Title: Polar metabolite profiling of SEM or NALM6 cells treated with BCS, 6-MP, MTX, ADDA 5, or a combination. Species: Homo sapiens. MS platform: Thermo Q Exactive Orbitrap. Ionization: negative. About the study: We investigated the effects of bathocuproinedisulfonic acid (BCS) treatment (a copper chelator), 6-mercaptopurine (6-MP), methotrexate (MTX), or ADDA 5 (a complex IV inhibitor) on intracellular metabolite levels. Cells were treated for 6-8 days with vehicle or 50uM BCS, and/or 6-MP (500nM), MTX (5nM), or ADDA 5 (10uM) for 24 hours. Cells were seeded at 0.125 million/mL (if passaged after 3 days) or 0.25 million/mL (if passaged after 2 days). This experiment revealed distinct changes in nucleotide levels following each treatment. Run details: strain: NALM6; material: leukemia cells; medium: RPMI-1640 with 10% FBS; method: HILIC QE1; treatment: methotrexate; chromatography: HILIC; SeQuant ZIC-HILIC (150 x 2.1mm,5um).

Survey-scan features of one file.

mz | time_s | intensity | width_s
168.043 | 521 | 4.3e6 | 10
244.060 | 521 | 4.2e6 | 3
168.028 | 521 | 2.8e6 | 8
110.025 | 521 | 2.4e6 | 13
321.047 | 521 | 2.3e6 | 11
157.014 | 521 | 1.5e6 | 10
229.977 | 521 | 1.5e6 | 10
151.051 | 521 | 1.1e6 | 8
152.989 | 521 | 1.1e6 | 11
169.014 | 521 | 1.1e6 | 10
172.958 | 521 | 1.0e6 | 10
141.019 | 521 | 9.9e5 | 10
174.041 | 521 | 9.5e5 | 11
122.025 | 521 | 8.9e5 | 11
197.003 | 521 | 8.9e5 | 19
168.013 | 521 | 8.7e5 | 13
85.004 | 521 | 8.4e5 | 11
146.041 | 521 | 8.3e5 | 6
219.051 | 521 | 8.2e5 | 10
167.005 | 521 | 8.2e5 | 10
134.047 | 521 | 7.2e5 | 6
152.012 | 521 | 6.0e5 | 10
140.035 | 521 | 6.0e5 | 11
338.074 | 521 | 5.9e5 | 11
174.963 | 521 | 5.9e5 | 8
197.977 | 521 | 5.7e5 | 8
228.065 | 521 | 5.4e5 | 11
229.986 | 521 | 5.4e5 | 10
199.025 | 521 | 5.2e5 | 10
153.020 | 521 | 5.2e5 | 8
142.015 | 521 | 5.2e5 | 10
225.065 | 521 | 5.2e5 | 4
187.025 | 521 | 5.2e5 | 10
124.007 | 521 | 4.9e5 | 10
201.052 | 521 | 4.4e5 | 10
351.094 | 522 | 4.7e5 | 10
391.033 | 523 | 3.9e6 | 6
382.966 | 523 | 1.3e6 | 6
390.037 | 523 | 1.1e6 | 7
308.024 | 523 | 9.9e5 | 5
308.982 | 523 | 9.1e5 | 7
589.026 | 523 | 9.1e5 | 7
337.999 | 523 | 8.4e5 | 10
334.077 | 523 | 7.5e5 | 8
276.988 | 523 | 7.5e5 | 3
382.985 | 523 | 7.4e5 | 10
293.052 | 523 | 6.3e5 | 10
230.067 | 523 | 6.3e5 | 5
163.052 | 523 | 6.3e5 | 8
405.068 | 523 | 6.3e5 | 7
153.031 | 523 | 6.1e5 | 22
259.046 | 523 | 5.9e5 | 6
185.969 | 523 | 5.3e5 | 8
365.054 | 523 | 5.1e5 | 10
379.034 | 523 | 4.9e5 | 4
390.050 | 523 | 4.7e5 | 6
535.028 | 523 | 4.6e5 | 6
412.054 | 523 | 4.6e5 | 5
244.059 | 524 | 4.9e6 | 3
126.020 | 524 | 1.2e6 | 10
337.042 | 524 | 1.2e6 | 11
218.036 | 524 | 7.8e5 | 10
350.976 | 524 | 6.2e5 | 13
168.984 | 524 | 5.8e5 | 11
193.024 | 524 | 5.6e5 | 10
172.025 | 524 | 5.3e5 | 11
198.004 | 524 | 4.7e5 | 11
211.072 | 524 | 4.6e5 | 8
218.067 | 524 | 4.5e5 | 8
105.019 | 526 | 5.6e6 | 19
381.982 | 526 | 5.2e6 | 10
123.999 | 526 | 5.0e6 | 10
261.073 | 526 | 4.5e6 | 9
413.067 | 526 | 4.4e6 | 4
106.996 | 526 | 4.0e6 | 11
155.993 | 526 | 3.2e6 | 10
320.063 | 526 | 3.2e6 | 10
331.072 | 526 | 2.8e6 | 11
323.063 | 526 | 2.5e6 | 11
118.051 | 526 | 2.4e6 | 6
150.044 | 526 | 1.8e6 | 6
119.035 | 526 | 1.7e6 | 11
117.019 | 526 | 1.7e6 | 11
302.052 | 526 | 1.7e6 | 10
366.068 | 526 | 1.6e6 | 11
294.084 | 526 | 1.6e6 | 11
212.057 | 526 | 1.6e6 | 8
259.985 | 526 | 1.6e6 | 10
181.062 | 526 | 1.2e6 | 8
457.057 | 526 | 1.1e6 | 10
325.998 | 526 | 1.1e6 | 3
140.965 | 526 | 1.1e6 | 6
255.233 | 526 | 1.1e6 | 11
335.063 | 526 | 1.1e6 | 9
261.063 | 526 | 1.1e6 | 6
125.024 | 526 | 1.1e6 | 10
366.971 | 526 | 9.9e5 | 11
123.056 | 526 | 9.8e5 | 8
290.991 | 526 | 9.7e5 | 10
300.050 | 526 | 9.3e5 | 6
